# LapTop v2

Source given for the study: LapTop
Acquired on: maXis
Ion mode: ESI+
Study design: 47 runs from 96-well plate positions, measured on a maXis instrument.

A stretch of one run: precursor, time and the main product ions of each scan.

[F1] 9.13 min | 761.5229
727.510 / 100; 728.007 / 89; 728.511 / 30;
729.009 / 17; 759.570 / 15; 265.965 / 14;
226.951 / 13; 758.576 / 11; 757.573 / 11;
350.942 / 9; 758.591 / 8; 727.655 / 7;
357.040 / 6; 759.146 / 6

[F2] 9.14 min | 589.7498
587.540 / 100; 587.465 / 38; 588.060 / 25;
175.037 / 24; 64.924 / 24; 321.115 / 23;
333.205 / 23; 516.949 / 23; 123.047 / 22;
272.162 / 22; 237.017 / 21; 365.142 / 21;
565.074 / 21; 280.166 / 20

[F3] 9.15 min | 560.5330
219.097 / 100; 312.806 / 89; 191.027 / 82;
513.392 / 80; 250.156 / 78; 449.537 / 76;
386.184 / 73; 263.176 / 71; 158.964 / 67;
420.874 / 67; 557.475 / 65; 346.966 / 62;
558.471 / 62; 226.952 / 60

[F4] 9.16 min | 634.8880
226.952 / 100; 158.965 / 50; 362.927 / 37;
225.117 / 21; 347.225 / 17; 197.967 / 16;
430.917 / 15; 149.030 / 15; 631.493 / 15;
632.499 / 14; 609.745 / 13; 311.302 / 13;
498.890 / 13; 162.098 / 12

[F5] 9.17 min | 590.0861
587.548 / 100; 587.465 / 91; 588.557 / 57;
587.429 / 54; 543.807 / 48; 452.218 / 46;
299.074 / 44; 226.942 / 41; 307.179 / 40;
122.983 / 39; 532.936 / 39; 584.040 / 39;
587.630 / 39; 233.232 / 38

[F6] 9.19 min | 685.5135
401.229 / 100; 402.232 / 28; 403.247 / 6;
357.231 / 6; 683.492 / 5; 216.921 / 5;
404.237 / 5; 371.154 / 5; 429.268 / 5;
683.542 / 5; 431.283 / 5; 683.445 / 5;
515.385 / 5; 681.800 / 5

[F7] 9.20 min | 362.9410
158.966 / 100; 226.951 / 77; 361.254 / 67;
312.229 / 40; 257.235 / 39; 109.915 / 37;
90.978 / 35; 90.078 / 35; 361.222 / 33;
238.162 / 32; 131.082 / 32; 320.135 / 32;
295.108 / 31; 360.230 / 31

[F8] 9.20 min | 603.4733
347.219 / 100; 348.224 / 35; 319.186 / 21;
158.961 / 10; 226.948 / 10; 345.243 / 9;
265.961 / 9; 301.177 / 8; 168.110 / 8;
221.970 / 8; 521.992 / 8; 601.477 / 8;
601.525 / 7; 261.186 / 7

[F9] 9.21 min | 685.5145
401.227 / 100; 402.232 / 39; 685.506 / 30;
403.239 / 8; 429.299 / 5; 387.243 / 5;
359.243 / 5; 619.521 / 5; 320.057 / 4;
129.989 / 4; 400.818 / 4; 429.259 / 4;
510.327 / 4; 139.818 / 4

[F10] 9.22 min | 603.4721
347.220 / 100; 319.185 / 37; 348.222 / 27;
603.473 / 22; 320.190 / 20; 345.245 / 18;
601.559 / 18; 129.989 / 18; 265.967 / 17;
570.845 / 17; 600.464 / 16; 90.974 / 15;
111.930 / 14; 226.959 / 13

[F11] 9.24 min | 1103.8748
226.954 / 100; 158.965 / 95; 265.964 / 69;
252.878 / 61; 362.931 / 58; 576.314 / 51;
109.083 / 48; 763.577 / 45; 843.560 / 40;
665.377 / 40; 437.310 / 39; 224.779 / 36;
550.925 / 36; 96.000 / 35

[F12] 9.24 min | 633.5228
226.952 / 100; 631.491 / 55; 158.963 / 51;
362.928 / 25; 430.911 / 23; 630.467 / 19;
318.179 / 19; 348.229 / 19; 347.221 / 16;
589.402 / 16; 630.485 / 15; 375.258 / 13;
630.955 / 13; 350.233 / 12

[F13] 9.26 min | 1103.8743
226.953 / 100; 430.914 / 50; 362.932 / 49;
158.965 / 46; 1101.960 / 32; 160.971 / 32;
1047.539 / 29; 266.967 / 29; 292.175 / 28;
455.264 / 27; 1100.802 / 27; 382.064 / 26;
430.995 / 26; 99.092 / 26

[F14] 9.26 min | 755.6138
226.951 / 100; 265.966 / 90; 711.388 / 73;
158.963 / 49; 470.315 / 47; 485.285 / 46;
474.294 / 45; 366.141 / 44; 379.038 / 44;
471.302 / 44; 469.287 / 40; 435.693 / 37;
549.320 / 37; 473.291 / 36

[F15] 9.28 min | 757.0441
755.529 / 100; 226.952 / 60; 753.572 / 32;
243.943 / 31; 471.305 / 25; 754.849 / 24;
420.879 / 21; 753.198 / 21; 712.393 / 21;
727.504 / 19; 728.020 / 18; 158.960 / 18;
501.296 / 17; 470.294 / 16

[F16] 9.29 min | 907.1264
873.111 / 100; 872.618 / 77; 430.913 / 76;
226.949 / 60; 362.925 / 42; 498.894 / 41;
873.609 / 38; 498.926 / 36; 903.685 / 25;
634.871 / 24; 770.855 / 24; 903.614 / 24;
469.908 / 23; 902.691 / 21

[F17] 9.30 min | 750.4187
709.374 / 100; 710.379 / 38; 158.968 / 30;
711.379 / 30; 135.002 / 26; 469.293 / 25;
235.128 / 22; 387.208 / 21; 712.392 / 21;
748.570 / 20; 226.950 / 20; 694.355 / 19;
693.345 / 18; 748.838 / 18

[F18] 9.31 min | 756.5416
711.376 / 100; 754.560 / 89; 753.589 / 85;
265.962 / 70; 365.132 / 69; 226.955 / 67;
753.503 / 60; 753.036 / 57; 471.304 / 51;
257.028 / 50; 197.975 / 50; 752.541 / 50;
712.371 / 48; 738.534 / 47

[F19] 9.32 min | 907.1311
872.615 / 100; 873.117 / 77; 226.953 / 64;
430.913 / 41; 634.874 / 36; 362.928 / 29;
873.606 / 29; 498.899 / 26; 566.890 / 24;
702.863 / 23; 874.102 / 19; 904.670 / 19;
770.843 / 18; 381.015 / 17

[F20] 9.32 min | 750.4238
709.379 / 100; 710.383 / 73; 711.383 / 60;
747.533 / 33; 270.973 / 23; 226.955 / 16;
707.511 / 16; 555.326 / 14; 746.516 / 14;
333.211 / 14; 747.640 / 13; 746.574 / 13;
712.375 / 13; 730.407 / 13

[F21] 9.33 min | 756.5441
755.017 / 100; 471.314 / 93; 712.385 / 93;
226.952 / 85; 711.371 / 74; 754.566 / 71;
365.141 / 68; 430.906 / 67; 753.603 / 65;
754.500 / 64; 604.398 / 55; 737.761 / 48;
735.823 / 46; 689.505 / 45

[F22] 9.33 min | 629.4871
317.172 / 100; 347.219 / 37; 318.174 / 18;
345.207 / 11; 314.253 / 11; 158.965 / 11;
627.425 / 10; 627.491 / 9; 348.219 / 9;
559.496 / 8; 215.071 / 8; 151.120 / 8;
291.981 / 7; 319.183 / 7

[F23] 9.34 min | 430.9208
226.951 / 100; 158.964 / 87; 365.019 / 14;
363.289 / 13; 375.238 / 13; 417.222 / 12;
429.334 / 12; 311.288 / 12; 129.987 / 11;
161.021 / 11; 172.003 / 11; 294.941 / 11;
318.259 / 11; 57.046 / 11

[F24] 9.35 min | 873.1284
226.950 / 100; 871.622 / 71; 362.926 / 62;
430.907 / 53; 401.936 / 52; 265.958 / 50;
869.656 / 46; 869.616 / 44; 605.898 / 40;
566.878 / 33; 870.633 / 33; 537.886 / 29;
597.855 / 29; 789.190 / 29

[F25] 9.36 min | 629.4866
317.173 / 100; 345.208 / 41; 348.228 / 34;
347.219 / 33; 318.176 / 29; 346.201 / 22;
158.963 / 20; 146.998 / 16; 294.944 / 15;
147.084 / 14; 320.862 / 14; 129.992 / 13;
347.267 / 12; 373.236 / 12

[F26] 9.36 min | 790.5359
756.528 / 100; 757.034 / 55; 757.533 / 34;
226.951 / 33; 786.558 / 26; 788.580 / 25;
379.913 / 19; 272.178 / 17; 787.576 / 17;
362.932 / 16; 770.178 / 16; 191.027 / 15;
420.894 / 14; 482.339 / 14

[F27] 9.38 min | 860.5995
792.599 / 100; 793.591 / 31; 857.664 / 28;
794.601 / 24; 158.966 / 22; 858.607 / 12;
857.594 / 11; 482.306 / 11; 858.674 / 11;
226.953 / 11; 198.981 / 10; 214.154 / 10;
104.992 / 9; 202.100 / 9

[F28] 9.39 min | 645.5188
361.235 / 100; 362.238 / 30; 265.960 / 28;
643.504 / 19; 233.072 / 18; 129.984 / 18;
226.950 / 17; 301.186 / 14; 197.974 / 13;
211.840 / 13; 266.970 / 13; 623.759 / 13;
93.111 / 13; 158.973 / 13

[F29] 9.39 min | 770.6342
262.254 / 100; 226.952 / 75; 158.964 / 49;
485.280 / 36; 770.624 / 32; 263.250 / 30;
513.317 / 24; 767.608 / 24; 280.261 / 21;
572.530 / 20; 513.391 / 19; 294.937 / 19;
95.086 / 18; 362.922 / 18

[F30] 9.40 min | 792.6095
757.030 / 100; 756.528 / 94; 758.050 / 51;
757.539 / 35; 226.953 / 34; 482.307 / 21;
789.586 / 16; 788.867 / 15; 756.750 / 15;
758.519 / 13; 265.963 / 11; 129.987 / 11;
523.129 / 11; 665.458 / 11

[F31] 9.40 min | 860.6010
792.599 / 100; 793.598 / 22; 226.952 / 20;
858.675 / 17; 857.664 / 16; 217.085 / 14;
794.610 / 14; 793.700 / 13; 482.302 / 11;
858.614 / 10; 362.939 / 9; 653.300 / 9;
178.933 / 8; 174.161 / 8

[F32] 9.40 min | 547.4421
263.162 / 100; 547.441 / 21; 264.168 / 17;
254.271 / 13; 514.234 / 12; 135.079 / 11;
265.179 / 11; 545.354 / 11; 544.405 / 11;
483.248 / 11; 86.877 / 10; 309.099 / 10;
107.077 / 9; 545.503 / 9

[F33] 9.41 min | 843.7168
433.341 / 100; 226.950 / 35; 840.665 / 23;
434.350 / 20; 757.036 / 18; 265.965 / 18;
841.587 / 16; 839.650 / 15; 191.098 / 12;
807.061 / 11; 756.516 / 10; 320.210 / 10;
451.347 / 9; 158.965 / 9

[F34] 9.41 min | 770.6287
226.951 / 100; 362.922 / 64; 430.913 / 57;
262.255 / 52; 365.136 / 40; 768.538 / 32;
498.898 / 32; 590.552 / 25; 767.587 / 25;
485.291 / 23; 263.252 / 22; 572.533 / 21;
265.956 / 18; 767.537 / 18

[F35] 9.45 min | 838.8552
226.951 / 100; 362.924 / 60; 836.071 / 26;
158.964 / 21; 430.912 / 20; 294.942 / 19;
835.608 / 16; 757.531 / 15; 265.959 / 12;
756.530 / 12; 197.968 / 11; 785.518 / 11;
60.005 / 11; 555.325 / 11

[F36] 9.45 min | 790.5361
756.526 / 100; 757.029 / 51; 757.531 / 42;
226.953 / 37; 787.595 / 29; 362.929 / 21;
788.558 / 17; 265.969 / 15; 430.906 / 15;
790.527 / 15; 243.940 / 14; 758.038 / 14;
221.079 / 13; 756.384 / 12

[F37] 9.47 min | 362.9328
158.964 / 100; 226.951 / 73; 150.863 / 20;
292.093 / 19; 193.124 / 18; 360.217 / 18;
243.099 / 18; 78.104 / 17; 252.119 / 15;
361.245 / 14; 212.977 / 13; 284.120 / 12;
298.710 / 12; 212.997 / 12

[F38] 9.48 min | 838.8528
430.914 / 100; 226.951 / 88; 362.926 / 48;
498.901 / 29; 566.885 / 24; 265.959 / 17;
294.937 / 12; 680.627 / 12; 293.859 / 12;
173.087 / 11; 431.918 / 10; 325.032 / 10;
401.944 / 10; 836.093 / 10

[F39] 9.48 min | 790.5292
756.523 / 100; 757.030 / 68; 226.953 / 67;
757.533 / 31; 265.957 / 28; 362.921 / 26;
406.957 / 20; 769.516 / 17; 788.547 / 17;
787.565 / 16; 758.029 / 15; 253.007 / 15;
591.522 / 15; 787.510 / 14

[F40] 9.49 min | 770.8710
226.953 / 100; 158.965 / 31; 362.927 / 27;
485.282 / 27; 129.990 / 21; 227.951 / 19;
768.017 / 15; 262.254 / 13; 430.909 / 11;
226.829 / 11; 498.890 / 9; 354.234 / 9;
768.584 / 9; 768.265 / 9

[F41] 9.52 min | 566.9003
226.951 / 100; 158.965 / 41; 227.961 / 15;
563.845 / 14; 564.435 / 12; 337.106 / 11;
162.939 / 10; 564.378 / 10; 176.986 / 10;
160.968 / 10; 436.981 / 10; 226.992 / 9;
71.998 / 9; 198.991 / 9

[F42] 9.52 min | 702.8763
226.951 / 100; 158.965 / 46; 362.934 / 22;
227.954 / 16; 294.945 / 10; 164.939 / 10;
430.915 / 10; 418.263 / 9; 675.954 / 9;
700.503 / 9; 681.352 / 9; 90.984 / 8;
98.961 / 8; 463.327 / 8

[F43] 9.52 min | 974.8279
226.953 / 100; 430.918 / 30; 158.964 / 22;
362.930 / 22; 566.897 / 19; 498.894 / 17;
294.941 / 12; 265.960 / 12; 971.713 / 11;
226.996 / 10; 418.218 / 9; 145.030 / 9;
227.961 / 9; 405.013 / 9

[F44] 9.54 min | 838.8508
226.953 / 100; 158.963 / 61; 430.916 / 27;
362.925 / 24; 498.903 / 7; 836.878 / 7;
136.934 / 7; 836.032 / 7; 159.192 / 6;
295.932 / 6; 634.858 / 6; 253.036 / 6;
557.401 / 6; 90.118 / 6

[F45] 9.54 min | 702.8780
226.951 / 100; 158.964 / 71; 362.927 / 24;
294.941 / 15; 265.963 / 10; 220.052 / 10;
683.112 / 8; 90.980 / 7; 419.276 / 7;
700.798 / 7; 113.857 / 7; 227.027 / 7;
406.856 / 7; 430.906 / 7

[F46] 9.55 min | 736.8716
226.952 / 100; 430.912 / 47; 158.965 / 36;
362.926 / 34; 265.962 / 27; 294.932 / 17;
431.906 / 17; 702.868 / 15; 733.532 / 15;
469.922 / 14; 566.904 / 14; 401.934 / 14;
389.285 / 13; 216.918 / 13

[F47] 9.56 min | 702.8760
226.952 / 100; 158.964 / 76; 362.926 / 19;
430.918 / 11; 90.980 / 8; 49.918 / 8;
463.271 / 8; 459.320 / 8; 205.045 / 7;
361.203 / 7; 331.206 / 7; 427.163 / 7;
175.039 / 6; 286.818 / 6

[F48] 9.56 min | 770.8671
226.951 / 100; 158.965 / 66; 262.252 / 26;
362.927 / 25; 430.912 / 15; 227.954 / 8;
498.903 / 7; 263.261 / 7; 430.965 / 6;
487.297 / 6; 142.004 / 6; 566.885 / 6;
636.438 / 6; 158.886 / 6

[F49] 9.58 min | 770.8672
226.952 / 100; 362.926 / 29; 430.912 / 25;
498.900 / 20; 158.964 / 17; 294.937 / 15;
566.888 / 11; 634.878 / 8; 702.875 / 7;
227.952 / 4; 402.944 / 4; 465.216 / 3;
363.945 / 3; 421.188 / 3

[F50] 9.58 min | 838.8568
226.952 / 100; 362.927 / 46; 158.965 / 27;
430.914 / 20; 294.942 / 10; 498.898 / 7;
362.972 / 6; 753.842 / 5; 142.951 / 5;
217.766 / 5; 379.456 / 5; 134.998 / 4;
265.967 / 4; 202.179 / 4

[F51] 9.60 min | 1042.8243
226.952 / 100; 362.926 / 52; 430.913 / 39;
158.965 / 28; 498.898 / 20; 566.886 / 20;
294.938 / 14; 286.992 / 12; 702.850 / 11;
432.916 / 9; 634.873 / 8; 499.903 / 8;
431.916 / 7; 336.926 / 7

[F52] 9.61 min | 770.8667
226.952 / 100; 158.964 / 46; 362.927 / 17;
430.915 / 12; 487.307 / 5; 227.955 / 4;
228.957 / 4; 286.996 / 4; 262.248 / 4;
159.971 / 3; 566.888 / 3; 767.582 / 3;
294.935 / 3; 457.362 / 3

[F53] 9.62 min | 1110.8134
226.951 / 100; 430.914 / 73; 362.930 / 52;
566.890 / 35; 702.865 / 32; 634.875 / 27;
770.843 / 24; 974.810 / 24; 906.826 / 23;
838.840 / 23; 498.898 / 19; 431.917 / 14;
1042.784 / 14; 227.957 / 13

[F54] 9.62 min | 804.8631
226.951 / 100; 430.916 / 48; 362.927 / 37;
158.964 / 26; 498.903 / 26; 702.860 / 14;
566.884 / 13; 294.938 / 11; 265.963 / 9;
363.923 / 9; 634.881 / 8; 770.847 / 8;
401.947 / 6; 567.893 / 6

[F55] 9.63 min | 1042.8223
226.953 / 100; 362.925 / 40; 430.914 / 30;
158.963 / 24; 498.904 / 14; 566.885 / 13;
294.938 / 11; 634.866 / 8; 702.866 / 8;
286.989 / 6; 227.954 / 6; 770.850 / 5;
431.918 / 3; 287.024 / 3

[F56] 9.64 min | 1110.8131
226.952 / 100; 430.913 / 75; 362.926 / 72;
838.832 / 50; 634.875 / 45; 702.862 / 44;
566.890 / 39; 498.900 / 39; 770.854 / 33;
158.963 / 23; 1042.807 / 22; 974.837 / 21;
703.867 / 20; 906.826 / 20

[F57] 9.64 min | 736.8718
226.953 / 100; 430.915 / 64; 362.926 / 42;
158.963 / 22; 566.892 / 18; 498.898 / 18;
294.936 / 12; 702.861 / 11; 634.873 / 9;
401.931 / 8; 363.926 / 8; 227.951 / 7;
733.574 / 6; 228.952 / 6

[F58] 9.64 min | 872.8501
226.952 / 100; 430.913 / 47; 362.925 / 36;
566.893 / 25; 158.965 / 24; 498.901 / 19;
770.851 / 17; 634.878 / 16; 702.865 / 14;
838.835 / 10; 227.954 / 7; 294.939 / 7;
499.904 / 6; 432.932 / 6

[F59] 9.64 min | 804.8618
226.952 / 100; 362.927 / 48; 430.914 / 31;
566.887 / 21; 634.874 / 18; 498.898 / 16;
158.964 / 11; 702.872 / 9; 294.940 / 8;
770.849 / 8; 363.938 / 7; 499.901 / 5;
734.299 / 4; 636.755 / 4

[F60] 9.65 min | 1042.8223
226.952 / 100; 430.914 / 37; 362.926 / 36;
158.964 / 27; 634.873 / 12; 498.899 / 11;
294.940 / 9; 227.953 / 8; 702.863 / 7;
566.887 / 7; 228.957 / 5; 363.930 / 4;
431.924 / 4; 838.847 / 4

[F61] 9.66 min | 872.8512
226.952 / 100; 362.927 / 56; 430.917 / 44;
158.964 / 20; 566.887 / 18; 498.906 / 17;
566.929 / 14; 770.849 / 14; 226.986 / 13;
838.883 / 13; 294.939 / 12; 702.864 / 11;
227.953 / 9; 207.097 / 9

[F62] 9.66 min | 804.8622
226.953 / 100; 430.913 / 28; 158.963 / 28;
362.929 / 27; 294.940 / 13; 432.933 / 11;
566.888 / 11; 702.865 / 9; 431.918 / 9;
227.951 / 8; 286.990 / 8; 498.893 / 7;
770.846 / 7; 397.247 / 7

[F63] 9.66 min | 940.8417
226.951 / 100; 430.917 / 48; 566.878 / 39;
498.894 / 36; 362.924 / 31; 158.964 / 24;
702.882 / 21; 431.234 / 18; 294.931 / 17;
634.869 / 15; 228.954 / 15; 657.327 / 15;
702.871 / 14; 809.402 / 14

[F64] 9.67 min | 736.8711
226.951 / 100; 362.926 / 40; 158.965 / 34;
430.907 / 32; 566.886 / 27; 498.898 / 16;
407.242 / 15; 702.869 / 14; 90.978 / 14;
465.212 / 13; 369.069 / 13; 715.815 / 13;
328.220 / 13; 704.481 / 13

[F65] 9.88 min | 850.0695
807.996 / 100; 809.008 / 25; 850.065 / 20;
157.104 / 14; 297.178 / 13; 440.249 / 13;
347.258 / 12; 635.379 / 12; 410.244 / 12;
511.023 / 12; 603.693 / 12; 808.676 / 11;
603.542 / 11; 211.152 / 11

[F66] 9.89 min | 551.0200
115.958 / 100; 526.994 / 64; 527.495 / 25;
133.971 / 16; 470.990 / 16; 471.486 / 16;
518.990 / 16; 497.475 / 15; 527.993 / 15;
166.938 / 13; 255.194 / 12; 545.955 / 12;
460.450 / 11; 461.987 / 11

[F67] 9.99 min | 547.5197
526.997 / 100; 115.959 / 89; 517.986 / 51;
528.495 / 31; 527.491 / 30; 113.966 / 29;
166.941 / 27; 509.478 / 26; 397.072 / 25;
153.005 / 22; 510.034 / 22; 527.996 / 19;
376.274 / 19; 471.835 / 18

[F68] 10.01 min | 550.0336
115.959 / 100; 526.996 / 53; 133.972 / 22;
454.949 / 22; 545.946 / 22; 253.032 / 20;
117.960 / 19; 249.021 / 18; 440.479 / 17;
166.944 / 17; 432.779 / 17; 184.950 / 16;
463.334 / 16; 527.489 / 16
